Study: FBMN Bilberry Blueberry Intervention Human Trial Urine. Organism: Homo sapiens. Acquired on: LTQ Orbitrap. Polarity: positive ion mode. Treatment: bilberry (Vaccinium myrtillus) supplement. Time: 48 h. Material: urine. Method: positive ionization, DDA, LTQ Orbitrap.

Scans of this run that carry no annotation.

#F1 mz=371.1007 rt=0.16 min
128.0278 13
128.0690 8
128.0881 10
128.0978 7
128.1139 10
128.1468 7
143.0281 14
156.9733 7
191.2302 16
191.2439 13
199.7813 10
262.8072 11
307.6674 9
316.2526 9
341.3610 7
343.2556 12
348.9242 11
355.0690 100

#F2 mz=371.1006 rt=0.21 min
127.9399 7
127.9517 9
127.9644 10
127.9804 8
128.0431 13
128.1166 8
143.0308 11
156.9799 7
191.1080 7
191.1294 10
191.1505 9
191.1683 9
191.1792 11
262.8033 11
307.6737 9
341.3593 7
343.2527 13
355.0691 100

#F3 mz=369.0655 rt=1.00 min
128.0168 6
128.0328 5
128.0779 5
128.1035 4
128.1142 6
136.0475 32
142.9468 6
143.0328 5
191.2239 6
193.0966 42
249.1067 36
255.9846 8
256.0080 100
262.8054 6
307.6788 5
341.3161 5
341.4157 9
350.1462 11

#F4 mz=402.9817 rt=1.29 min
128.0032 11
128.0150 13
128.0365 10
128.0591 16
128.1191 13
143.0322 18
191.2088 16
199.7802 12
211.1430 8
226.1068 37
262.8083 13
307.6770 12
316.1795 10
342.1494 10
343.2583 14
353.1993 9
384.1331 100
385.1372 42

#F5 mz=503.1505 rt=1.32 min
128.0233 7
128.0422 8
128.0827 8
128.1025 7
143.0238 8
182.0806 13
191.2020 7
191.2240 7
199.7810 7
262.8058 8
276.0698 7
281.0499 10
299.0635 7
304.0655 12
321.0787 7
322.0757 100
343.2549 8
467.2077 19

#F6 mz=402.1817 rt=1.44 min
128.0017 3
128.0236 4
128.0442 6
128.0622 7
128.0870 4
128.1223 7
128.1584 5
173.0596 3
226.1432 100
262.8095 8
316.1441 3
316.3581 3
341.4024 5
343.2591 6
348.9257 4
353.1599 4
353.2495 5
384.1111 4

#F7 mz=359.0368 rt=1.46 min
128.0189 9
128.0298 6
128.0629 9
128.0738 8
128.0984 6
128.1336 9
143.0309 8
183.0051 67
183.0507 24
191.2309 9
199.7795 8
214.9946 24
262.8032 9
341.0719 100
341.3004 8
341.4106 33
343.2513 8
348.9344 7

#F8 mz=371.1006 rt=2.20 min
91.8673 6
128.0544 7
128.0731 12
128.0827 7
128.0920 8
128.1092 10
128.1339 7
143.0255 12
167.1934 6
262.7959 12
307.6659 7
316.2381 7
316.3018 7
341.3794 12
341.4224 40
343.2446 14
348.9150 6
355.0696 100

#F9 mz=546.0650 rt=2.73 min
143.0286 10
161.0227 5
199.7772 8
237.9064 5
252.0158 5
262.8073 9
289.6831 5
297.0206 5
316.3021 8
316.3549 6
341.3039 7
341.4129 36
343.2604 14
348.9248 11
353.1933 5
377.0282 100
467.2115 26
474.9196 9

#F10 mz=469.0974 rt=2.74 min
128.0388 9
128.0506 6
128.0698 6
128.0943 8
128.1079 10
128.1543 7
143.0246 10
156.9703 6
191.2426 6
199.7777 6
262.8157 12
293.0629 100
316.2838 6
341.3228 5
343.2680 10
348.9174 5
467.2259 19
467.3745 6

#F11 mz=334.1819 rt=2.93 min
109.0639 11
127.9965 10
128.0696 17
128.0903 15
128.1219 13
137.0594 100
143.0292 11
145.0489 11
155.0699 38
173.0801 12
191.1968 12
191.2155 12
202.0689 17
239.0910 40
257.1014 77
262.8021 14
316.1508 34
316.1970 12

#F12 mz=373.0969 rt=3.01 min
128.0021 5
128.0098 7
128.0271 7
128.0678 6
143.0245 7
173.0595 9
191.1789 4
191.2027 8
191.2381 7
197.0666 12
199.7749 5
262.8177 5
293.1129 16
341.4185 24
343.2745 7
353.1807 11
355.0876 100
357.0681 5

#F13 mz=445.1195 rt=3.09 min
128.0692 9
128.0768 12
128.0856 9
128.1048 8
128.1156 14
128.1619 12
143.0303 14
156.9772 8
262.8189 12
307.6747 11
316.2970 7
341.2905 10
341.4014 44
343.2704 13
348.9392 8
353.1988 7
359.0266 8
429.0876 100

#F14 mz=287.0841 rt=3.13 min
68.8809 10
68.8855 9
68.8908 5
68.8966 6
68.9011 8
68.9057 7
68.9209 11
68.9366 9
128.0606 8
128.1005 7
128.1315 7
143.0320 5
177.0670 100
184.0422 30
199.7754 5
262.8076 5
269.0575 7
269.1136 5

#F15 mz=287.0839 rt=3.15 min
68.8833 8
68.8892 5
68.8946 8
68.9064 5
68.9140 6
68.9183 5
68.9302 6
70.9211 7
128.0328 7
128.0739 7
143.0298 9
177.0670 100
184.0419 23
191.1894 5
191.2173 5
191.2472 6
199.7769 5
262.8084 5

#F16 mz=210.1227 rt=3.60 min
68.8797 5
68.8859 6
68.8914 5
68.8952 6
68.9009 8
68.9086 5
68.9164 7
68.9305 6
70.9210 5
128.0083 6
128.0179 6
128.0385 7
128.0510 6
128.0922 7
151.0861 100
191.2155 5
191.2296 6
199.7744 5

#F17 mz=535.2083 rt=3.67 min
191.0888 7
192.0951 25
193.1015 12
210.1280 100
467.2037 3

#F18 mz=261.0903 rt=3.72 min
68.8810 5
68.8859 8
68.8930 6
68.9037 6
68.9099 6
68.9161 4
68.9265 4
68.9330 5
98.0595 8
122.0264 14
127.9936 4
128.0263 6
128.0696 4
128.1252 4
143.0264 5
164.0371 100
191.2028 5
191.2468 5

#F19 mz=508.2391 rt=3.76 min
128.0104 13
128.0204 11
128.0331 12
128.0750 10
128.0985 10
128.1205 8
143.0309 12
191.2100 11
191.2262 10
262.8087 12
286.1369 9
304.1499 100
307.6746 10
316.2340 9
341.3843 39
343.2598 13
467.2164 24
474.9413 9

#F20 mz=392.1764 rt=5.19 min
128.0477 9
128.0584 9
128.1631 12
135.0805 9
143.0424 12
153.0906 33
181.0856 56
191.7808 11
199.0959 83
199.7773 9
215.1386 32
216.1231 9
243.1333 45
262.7960 11
307.6994 13
346.1753 100
357.1163 38
374.1693 24

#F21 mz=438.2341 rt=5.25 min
128.0211 5
128.0405 8
128.0568 7
128.0620 8
128.0829 11
128.1147 8
128.1353 9
128.1678 5
143.0302 9
262.8027 10
263.1503 11
307.6709 6
316.3423 6
341.3391 8
343.2513 10
348.9280 5
353.1929 8
394.2442 100

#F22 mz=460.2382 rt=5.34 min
128.0614 12
128.0721 11
128.0864 11
128.1040 12
128.1300 10
128.1438 11
128.1660 13
143.0203 16
173.0545 23
199.7796 11
262.7939 14
316.3898 11
337.0808 16
339.0716 13
343.2427 14
353.1696 28
397.2043 29
443.2116 100

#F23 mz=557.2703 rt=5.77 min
143.0306 14
191.2120 10
191.2330 16
237.0730 10
241.1947 10
262.8098 13
285.1848 100
303.1952 75
343.2599 13
345.2181 12
348.9128 10
363.2260 21
381.2357 10
461.2199 17
467.2168 31
474.9099 11
479.2250 14
539.2598 53

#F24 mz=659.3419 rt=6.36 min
173.0603 8
262.8124 6
300.1363 4
316.2216 3
316.3349 3
316.3861 3
341.3984 5
343.2652 5
353.1823 11
383.8449 4
397.2125 4
431.2314 100
467.2206 15
474.8663 5
480.7211 17
528.2481 39
620.1223 5
641.3277 6

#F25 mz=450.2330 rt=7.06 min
127.9326 6
127.9437 6
127.9748 6
127.9900 6
128.0470 7
128.0893 6
143.0342 8
191.1026 9
191.1449 6
191.1753 9
191.7687 8
239.1062 100
239.1636 22
262.8118 7
307.6785 5
343.2638 7
397.1857 8
415.1957 49

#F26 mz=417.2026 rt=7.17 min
127.9609 4
127.9773 4
128.0082 3
128.0840 3
143.0399 4
191.1321 4
191.1449 6
191.2189 5
223.1684 9
241.1796 12
262.8056 4
292.1174 30
303.1689 4
316.0903 4
341.4213 14
343.2556 6
381.1902 12
399.2003 100

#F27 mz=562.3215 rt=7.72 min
143.0264 8
156.9725 4
191.2048 7
191.2237 5
199.7831 4
262.8050 7
279.8398 3
307.6642 3
316.0262 3
316.1830 4
316.2543 3
341.3345 5
343.2512 8
348.9159 4
386.2893 100
467.2069 16
474.9119 5
494.6948 3

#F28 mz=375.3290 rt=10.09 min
109.1010 3
127.9893 3
128.0025 3
128.0312 3
128.0419 4
128.0744 3
128.0854 4
137.1321 3
143.0146 3
173.0473 3
191.1883 4
191.2026 3
191.2437 6
211.2052 23
313.2366 100
343.2737 3
348.9213 3
353.1581 7

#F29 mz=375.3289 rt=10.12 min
111.1162 3
127.9951 3
128.0033 4
128.0438 4
128.0622 3
128.0788 4
128.0921 3
128.1103 3
143.0233 6
191.1910 3
191.2107 4
199.7802 3
211.2054 23
262.8065 4
313.2368 100
316.1830 3
343.2564 4
348.9234 3

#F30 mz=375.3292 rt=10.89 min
128.0738 13
128.0930 10
128.1293 6
128.1355 10
143.0359 14
156.9820 7
191.7710 13
199.7847 9
211.2056 18
262.8069 13
283.2926 7
307.6862 8
313.2364 100
316.2359 7
316.3653 8
316.7209 6
343.2580 13
348.9137 10

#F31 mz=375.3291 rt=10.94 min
91.8586 6
91.9056 6
128.0948 10
128.1038 13
128.1356 7
128.1581 6
143.0237 12
153.0097 6
168.1942 5
211.2049 20
262.8037 12
313.2369 100
316.2920 6
316.9563 5
341.3723 6
343.2506 12
348.9069 7
353.1734 5

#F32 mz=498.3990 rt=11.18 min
128.0204 3
128.0427 4
128.0630 5
128.1091 3
128.1154 5
128.1668 4
143.0231 7
156.9693 3
191.2464 5
262.8092 4
316.3133 4
327.2038 4
341.4165 4
343.2609 5
467.2132 12
467.3592 3
474.8928 4
481.3722 100

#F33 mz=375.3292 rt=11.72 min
128.0168 8
128.0541 15
128.0600 15
128.0999 15
128.1128 11
128.1329 12
128.1514 11
128.1684 9
143.0306 16
170.9729 9
199.7808 10
211.2055 22
262.7995 15
283.9140 7
307.6713 13
313.2370 100
343.2518 19
348.9248 12
